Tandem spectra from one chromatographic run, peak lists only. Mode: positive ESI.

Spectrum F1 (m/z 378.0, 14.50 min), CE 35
# peak_mz Height
310.0 100.00

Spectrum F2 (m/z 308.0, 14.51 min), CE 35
# peak_mz Height
280.0 100.00
278.7 5.63
266.0 49.78
262.1 13.65
261.1 50.29
245.1 12.99
244.1 88.92
209.2 9.78
208.1 7.91
202.0 29.42
180.2 3.76
175.1 7.86

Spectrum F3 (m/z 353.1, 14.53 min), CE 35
# peak_mz Height
242.1 100.00
212.1 3.03

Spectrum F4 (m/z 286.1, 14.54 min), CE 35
# peak_mz Height
269.2 4.83
268.0 8.61
263.1 3.70
256.0 4.48
248.0 8.58
245.3 4.23
242.0 100.00
240.2 5.90
227.1 3.72
205.2 3.48
175.1 3.56
170.1 5.23
124.2 3.53
86.2 7.86

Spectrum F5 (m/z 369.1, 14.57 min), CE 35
# peak_mz Height
207.0 7.90
203.1 100.00
189.1 3.49
185.1 13.33

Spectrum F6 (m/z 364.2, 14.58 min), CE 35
# peak_mz Height
347.0 5.65
346.3 15.38
328.9 100.00
328.0 17.87
310.9 94.38
293.1 24.22
283.1 7.07
167.0 56.69
149.1 42.55
147.1 6.05

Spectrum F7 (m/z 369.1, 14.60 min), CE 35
# peak_mz Height
207.0 6.02
203.2 100.00
185.1 12.59

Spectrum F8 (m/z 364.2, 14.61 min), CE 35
# peak_mz Height
346.8 8.22
346.1 12.70
328.8 100.00
327.9 10.48
310.9 90.67
293.1 23.66
283.0 5.15
184.1 3.73
166.9 56.88
149.1 44.65
147.1 5.59
131.2 3.71

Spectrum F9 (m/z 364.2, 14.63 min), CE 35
# peak_mz Height
346.8 9.94
346.1 9.61
328.8 100.00
328.0 19.62
310.9 98.44
293.1 22.17
283.0 5.22
184.1 3.27
167.0 59.86
149.0 47.09
147.1 5.42
131.1 4.20
121.1 3.93

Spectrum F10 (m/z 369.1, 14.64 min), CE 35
# peak_mz Height
207.1 6.25
203.1 100.00
189.0 3.81
185.1 13.32

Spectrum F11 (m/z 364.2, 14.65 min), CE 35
# peak_mz Height
346.5 15.26
345.8 8.79
328.9 100.00
328.1 19.74
311.1 83.25
310.4 17.91
293.1 24.37
283.1 5.37
184.1 3.25
167.0 57.67
149.1 44.19
147.1 5.08
121.1 3.25

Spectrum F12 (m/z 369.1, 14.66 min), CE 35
# peak_mz Height
207.1 7.04
203.1 100.00
189.1 3.69
185.1 16.35

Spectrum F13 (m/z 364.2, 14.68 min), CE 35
# peak_mz Height
346.9 5.15
346.2 12.16
328.7 100.00
327.9 6.09
327.3 3.39
310.9 81.79
293.0 18.44
283.1 4.01
167.0 50.78
149.1 42.63
147.1 4.36

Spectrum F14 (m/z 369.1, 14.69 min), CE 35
# peak_mz Height
207.1 7.38
203.1 100.00
189.1 3.11
185.1 14.77

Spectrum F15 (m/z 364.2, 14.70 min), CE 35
# peak_mz Height
346.8 7.77
346.0 14.83
328.9 100.00
328.2 40.70
311.1 84.52
310.4 23.29
293.1 21.50
283.0 6.69
184.1 4.28
167.0 63.87
149.0 51.03
147.1 5.76
131.1 3.11
121.2 4.33

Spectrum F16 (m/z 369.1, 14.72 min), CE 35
# peak_mz Height
207.2 6.17
203.1 100.00
185.1 11.02

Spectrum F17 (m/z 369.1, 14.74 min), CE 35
# peak_mz Height
341.3 3.05
207.1 6.52
203.1 100.00
189.1 3.21
185.1 12.76

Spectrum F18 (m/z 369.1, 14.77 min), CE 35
# peak_mz Height
345.4 4.17
207.0 8.92
203.1 100.00
189.1 4.32
185.1 11.96

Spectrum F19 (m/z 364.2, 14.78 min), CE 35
# peak_mz Height
346.9 5.44
346.1 9.11
328.8 100.00
327.7 8.39
318.2 12.95
311.1 57.71
310.4 15.73
293.2 14.65
283.1 5.91
267.1 12.60
184.1 4.81
167.0 53.86
149.1 35.55
147.1 4.79

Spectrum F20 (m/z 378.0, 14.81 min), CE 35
# peak_mz Height
310.0 100.00

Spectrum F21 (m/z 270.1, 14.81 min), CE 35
# peak_mz Height
243.2 100.00
185.1 30.98

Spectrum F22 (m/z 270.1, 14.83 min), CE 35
# peak_mz Height
243.1 100.00
212.0 4.44
185.1 34.42

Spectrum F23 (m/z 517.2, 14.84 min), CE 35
# peak_mz Height
509.3 3.96
508.2 3.23
490.3 3.19
487.7 7.81
472.2 3.85
432.0 100.00
424.8 4.06
414.1 5.91
401.9 4.95
393.4 3.43
355.1 5.00
347.2 16.58
329.3 4.14
270.2 22.89

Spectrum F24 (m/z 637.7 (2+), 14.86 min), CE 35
# peak_mz Height
605.4 43.19
591.0 23.58
586.2 25.51
575.8 28.10
552.2 29.22
476.6 30.13
425.2 100.00
417.5 25.44
399.3 33.52
398.3 23.44
397.4 23.75
393.4 55.08
390.0 23.90
347.4 24.60

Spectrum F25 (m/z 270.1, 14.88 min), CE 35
# peak_mz Height
243.2 100.00
212.1 4.19
185.1 37.04

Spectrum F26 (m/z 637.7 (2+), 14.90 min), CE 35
# peak_mz Height
619.0 23.94
591.0 32.52
555.3 48.19
533.0 19.34
507.4 53.08
506.3 18.60
477.2 23.12
476.4 19.37
425.4 100.00
417.3 32.20
416.1 15.71
399.4 30.32
390.2 32.30
362.4 21.59

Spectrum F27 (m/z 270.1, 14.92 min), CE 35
# peak_mz Height
243.1 100.00
212.1 3.36
185.1 35.28

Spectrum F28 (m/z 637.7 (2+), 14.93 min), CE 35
# peak_mz Height
619.3 20.92
591.3 33.96
568.9 23.11
528.8 19.26
507.3 50.73
492.0 16.47
426.2 17.19
425.3 100.00
417.3 17.31
415.1 30.91
399.3 32.74
393.2 40.60
390.1 17.18
222.1 48.56

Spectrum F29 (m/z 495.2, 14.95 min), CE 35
# peak_mz Height
478.3 16.80
459.3 11.14
452.1 16.43
450.3 13.15
449.3 13.66
437.1 11.27
427.1 13.42
362.5 18.57
348.0 12.05
347.0 20.68
333.2 100.00
310.0 12.40
262.0 10.61
248.2 10.80

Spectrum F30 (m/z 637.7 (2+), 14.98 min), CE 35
# peak_mz Height
620.1 21.72
605.3 52.98
591.2 27.93
507.4 32.47
451.1 23.73
425.3 100.00
399.4 36.35
398.2 38.89
389.1 21.68
362.2 24.62
319.1 25.85
243.0 25.68
222.2 40.21
221.3 22.77

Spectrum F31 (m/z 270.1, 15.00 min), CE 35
# peak_mz Height
243.2 100.00
185.1 34.81

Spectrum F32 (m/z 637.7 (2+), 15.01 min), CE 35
# peak_mz Height
623.0 17.08
611.2 16.21
605.3 36.96
590.9 100.00
570.1 21.75
507.5 16.49
475.4 21.31
474.8 18.73
425.3 70.31
416.4 19.65
397.3 32.69
390.2 52.78
222.3 24.74
221.1 19.60

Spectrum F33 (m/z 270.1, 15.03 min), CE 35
# peak_mz Height
243.1 100.00
185.0 32.91

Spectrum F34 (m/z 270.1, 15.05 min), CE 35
# peak_mz Height
243.2 100.00
212.0 3.23
185.1 34.35

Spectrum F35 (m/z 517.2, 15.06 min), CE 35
# peak_mz Height
505.5 7.02
499.0 6.43
470.9 10.61
457.4 5.72
432.2 81.98
424.8 6.71
422.2 8.25
407.9 5.36
376.2 5.20
355.1 73.19
353.5 5.26
347.1 36.28
270.1 100.00
203.0 8.65

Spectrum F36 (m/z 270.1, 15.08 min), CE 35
# peak_mz Height
243.1 100.00
212.1 4.71
185.1 35.35

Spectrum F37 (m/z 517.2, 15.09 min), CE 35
# peak_mz Height
490.3 3.27
471.1 3.35
432.3 16.65
424.8 12.19
355.1 100.00
347.1 18.16
284.3 3.11
270.2 26.83

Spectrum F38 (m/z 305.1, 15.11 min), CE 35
# peak_mz Height
185.0 13.64
143.2 100.00

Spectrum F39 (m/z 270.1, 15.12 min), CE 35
# peak_mz Height
243.1 100.00
212.1 4.11
185.1 33.52

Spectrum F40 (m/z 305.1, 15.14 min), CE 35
# peak_mz Height
185.1 10.36
143.2 100.00

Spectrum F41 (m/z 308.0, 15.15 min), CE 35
# peak_mz Height
280.0 100.00
266.0 50.68
245.1 10.82
244.1 84.96
209.2 8.86
208.1 7.14
202.1 27.20
175.0 8.69

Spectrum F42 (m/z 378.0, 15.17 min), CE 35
# peak_mz Height
310.0 100.00

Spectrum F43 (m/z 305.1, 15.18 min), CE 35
# peak_mz Height
185.1 14.55
143.2 100.00

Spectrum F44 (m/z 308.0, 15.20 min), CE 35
# peak_mz Height
280.1 100.00
265.9 54.05
245.0 12.56
244.0 88.13
209.2 8.61
208.1 7.73
202.0 28.74
180.1 3.53
175.0 7.93

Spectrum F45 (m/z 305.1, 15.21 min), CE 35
# peak_mz Height
295.7 10.72
287.1 3.73
263.2 5.39
185.1 14.88
143.1 100.00

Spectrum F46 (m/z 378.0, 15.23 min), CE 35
# peak_mz Height
310.0 100.00

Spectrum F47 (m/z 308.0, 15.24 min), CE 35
# peak_mz Height
280.1 100.00
266.0 53.52
245.1 11.93
244.0 92.72
238.1 3.34
209.2 9.39
208.1 6.90
202.0 29.30
180.2 3.27
175.1 8.58

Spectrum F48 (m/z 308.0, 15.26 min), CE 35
# peak_mz Height
280.0 100.00
265.9 52.39
245.1 13.16
244.1 91.02
238.0 3.29
209.1 9.72
208.1 7.49
202.1 28.64
180.1 3.85
175.0 9.95

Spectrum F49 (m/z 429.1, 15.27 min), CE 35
# peak_mz Height
411.2 100.00

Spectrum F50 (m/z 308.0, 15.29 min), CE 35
# peak_mz Height
280.0 100.00
265.9 59.38
245.1 12.92
244.1 96.04
209.2 8.66
208.1 8.71
202.0 28.54
180.1 4.49
175.1 8.37

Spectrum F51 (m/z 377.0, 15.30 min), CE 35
# peak_mz Height
309.0 100.00
308.0 30.42

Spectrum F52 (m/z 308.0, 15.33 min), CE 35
# peak_mz Height
280.0 100.00
266.0 49.71
245.1 11.72
244.1 88.33
209.1 8.83
208.1 7.03
202.1 29.10
180.0 3.60
175.1 8.98

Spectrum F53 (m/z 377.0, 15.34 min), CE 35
# peak_mz Height
309.0 100.00
308.0 31.30

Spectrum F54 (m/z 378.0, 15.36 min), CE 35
# peak_mz Height
310.0 100.00

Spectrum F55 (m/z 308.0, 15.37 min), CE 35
# peak_mz Height
280.1 100.00
266.0 50.73
245.1 11.05
244.0 83.20
238.0 3.27
209.2 10.16
208.1 7.47
202.0 28.76
180.2 3.64
175.0 8.50

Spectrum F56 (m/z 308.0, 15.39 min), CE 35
# peak_mz Height
280.0 100.00
266.0 51.56
245.0 12.72
244.1 86.57
238.1 3.20
209.1 8.97
208.1 7.02
202.0 27.76
180.1 3.36
175.0 9.48

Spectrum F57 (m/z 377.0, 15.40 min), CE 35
# peak_mz Height
309.0 100.00
308.0 30.18

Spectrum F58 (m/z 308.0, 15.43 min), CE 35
# peak_mz Height
280.0 100.00
266.0 49.19
245.1 11.45
244.1 86.52
209.2 8.93
208.1 9.00
202.0 26.95
180.1 3.49
175.1 8.36

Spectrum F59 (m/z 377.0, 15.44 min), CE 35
# peak_mz Height
309.0 100.00
308.1 39.01

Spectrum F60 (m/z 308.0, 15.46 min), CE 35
# peak_mz Height
280.1 100.00
265.9 52.88
245.1 12.33
244.1 87.45
238.0 3.26
209.1 9.25
208.1 7.13
202.0 29.25
180.1 3.43
175.0 8.36

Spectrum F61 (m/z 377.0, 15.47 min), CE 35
# peak_mz Height
309.0 100.00
308.0 29.44

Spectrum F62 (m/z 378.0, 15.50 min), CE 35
# peak_mz Height
310.0 100.00

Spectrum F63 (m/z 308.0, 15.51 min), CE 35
# peak_mz Height
280.0 100.00
266.0 55.03
245.0 12.60
244.1 86.82
209.2 8.84
208.1 7.85
202.0 27.59
180.1 3.31
175.0 7.95

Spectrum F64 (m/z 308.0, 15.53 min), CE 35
# peak_mz Height
280.0 100.00
266.0 53.47
245.1 14.00
244.1 92.68
209.1 9.50
208.1 7.03
202.0 26.49
180.1 3.62
175.1 9.45

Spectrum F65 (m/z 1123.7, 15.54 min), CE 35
# peak_mz Height
1105.7 23.58
1095.7 3.30
1066.6 3.61
1065.6 100.00
1037.6 3.78
994.6 7.67

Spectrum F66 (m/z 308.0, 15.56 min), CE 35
# peak_mz Height
280.0 100.00
266.0 50.39
245.1 11.95
244.1 87.40
209.1 9.38
208.1 7.80
202.1 27.98
175.1 8.04

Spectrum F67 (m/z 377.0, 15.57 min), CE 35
# peak_mz Height
309.0 100.00
308.0 30.40

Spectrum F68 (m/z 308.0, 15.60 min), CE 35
# peak_mz Height
280.0 100.00
266.0 53.61
245.1 12.66
244.1 87.01
209.2 8.72
208.1 6.74
202.0 28.08
180.1 3.33
175.0 7.06

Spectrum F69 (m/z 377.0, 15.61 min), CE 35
# peak_mz Height
309.0 100.00
308.0 29.44

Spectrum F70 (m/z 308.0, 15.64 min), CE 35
# peak_mz Height
280.0 100.00
265.9 54.39
245.1 12.95
244.0 87.35
209.1 10.11
208.1 7.62
202.0 29.08
180.1 3.42
175.0 7.92

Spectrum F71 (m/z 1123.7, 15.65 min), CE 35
# peak_mz Height
1105.7 25.68
1095.6 3.34
1066.6 3.05
1065.7 100.00
1037.7 4.00
994.6 7.57

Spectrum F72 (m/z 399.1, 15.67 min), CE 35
# peak_mz Height
384.1 6.37
381.2 12.60
374.8 4.23
351.2 100.00
237.1 46.70
185.1 15.04

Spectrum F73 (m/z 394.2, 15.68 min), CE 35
# peak_mz Height
376.0 6.81
363.4 4.96
341.0 46.88
340.4 20.87
339.6 11.67
323.0 67.14
311.0 100.00
305.0 3.78
277.3 4.30
209.2 13.06
196.8 6.12
181.0 4.82
179.0 6.70
167.1 5.12

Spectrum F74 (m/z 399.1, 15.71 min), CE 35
# peak_mz Height
384.2 4.54
381.2 9.64
351.1 100.00
237.2 51.56
185.1 15.28

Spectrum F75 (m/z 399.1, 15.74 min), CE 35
# peak_mz Height
384.2 5.21
381.2 10.65
351.1 100.00
331.0 3.09
237.1 55.37
203.2 3.14
185.1 11.02

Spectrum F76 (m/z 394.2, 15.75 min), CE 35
# peak_mz Height
376.0 8.58
358.7 5.47
341.0 65.38
340.2 26.20
323.2 61.04
322.4 8.62
312.0 7.07
310.9 100.00
304.9 5.54
277.1 6.98
209.1 17.47
197.2 5.70
179.1 6.68
167.1 5.12

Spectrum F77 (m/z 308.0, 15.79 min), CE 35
# peak_mz Height
280.0 100.00
265.9 52.05
245.2 11.96
244.1 87.99
238.0 3.63
209.1 9.89
208.1 7.21
202.0 29.64
175.0 8.17

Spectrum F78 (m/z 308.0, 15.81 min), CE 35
# peak_mz Height
280.0 100.00
265.9 50.83
245.1 12.83
244.1 89.94
238.0 3.48
209.1 9.81
208.1 7.97
202.1 30.03
180.2 3.65
175.1 9.14

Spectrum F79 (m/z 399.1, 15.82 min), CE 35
# peak_mz Height
384.1 4.48
381.1 17.81
367.3 4.62
366.1 5.25
352.9 5.92
351.1 100.00
330.9 18.43
263.0 7.01
251.2 3.78
237.1 44.68
185.2 11.65

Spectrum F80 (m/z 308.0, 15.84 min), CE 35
# peak_mz Height
280.0 100.00
265.9 53.12
245.0 13.68
244.1 87.60
209.1 9.54
208.1 7.76
202.0 28.39
180.1 3.65
175.1 8.84

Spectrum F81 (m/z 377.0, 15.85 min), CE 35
# peak_mz Height
309.0 100.00
308.0 30.98

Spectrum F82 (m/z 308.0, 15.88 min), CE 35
# peak_mz Height
280.0 100.00
266.0 54.39
245.1 13.57
244.0 92.29
238.0 3.39
209.2 8.92
208.1 7.33
202.1 28.96
175.1 9.44

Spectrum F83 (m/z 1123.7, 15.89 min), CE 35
# peak_mz Height
1105.6 24.10
1095.6 3.57
1066.6 3.56
1065.6 100.00
1037.6 4.37
994.6 7.50

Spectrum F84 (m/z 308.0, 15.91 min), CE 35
# peak_mz Height
280.0 100.00
266.0 52.69
245.2 11.74
244.1 89.55
209.1 9.12
208.1 6.60
202.0 28.98
180.2 3.17
175.0 8.57

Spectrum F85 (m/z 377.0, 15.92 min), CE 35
# peak_mz Height
309.0 100.00
308.0 30.81

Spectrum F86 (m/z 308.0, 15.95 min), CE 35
# peak_mz Height
280.0 100.00
265.9 51.32
245.1 12.07
244.1 93.70
238.0 3.09
209.2 9.37
208.1 7.32
202.0 29.03
180.1 3.99
175.0 8.37

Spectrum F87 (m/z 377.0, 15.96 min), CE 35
# peak_mz Height
309.0 100.00
308.0 31.52

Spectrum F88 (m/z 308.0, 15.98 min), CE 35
# peak_mz Height
280.1 100.00
265.9 55.52
245.1 13.48
244.1 91.31
238.1 3.84
209.1 8.75
208.1 8.95
202.0 27.54
175.0 8.64

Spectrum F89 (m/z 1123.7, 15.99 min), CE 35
# peak_mz Height
1105.7 23.55
1095.6 3.55
1066.7 3.70
1065.6 100.00
1037.6 3.85
994.6 7.23

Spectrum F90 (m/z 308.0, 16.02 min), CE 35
# peak_mz Height
280.0 100.00
265.9 58.35
245.1 12.44
244.0 89.94
209.1 10.30
208.1 7.66
202.0 28.00
180.2 3.96
175.1 8.61

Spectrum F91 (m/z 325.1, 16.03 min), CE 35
# peak_mz Height
307.0 4.61
295.0 6.76
294.0 6.32
269.2 41.26
268.2 100.00
212.1 3.60
185.1 29.59
163.1 3.27

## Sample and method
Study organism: Hevea brasiliensis
Mass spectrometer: LTQ-FT (Thermo Fisher Scientific)
Sample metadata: isolate: KDRI2022_MSR1_SSP002; tissue: leaf; organism: Hevea brasiliensis
Project: Hevea brasiliensis leaf metabolite analysis
Repository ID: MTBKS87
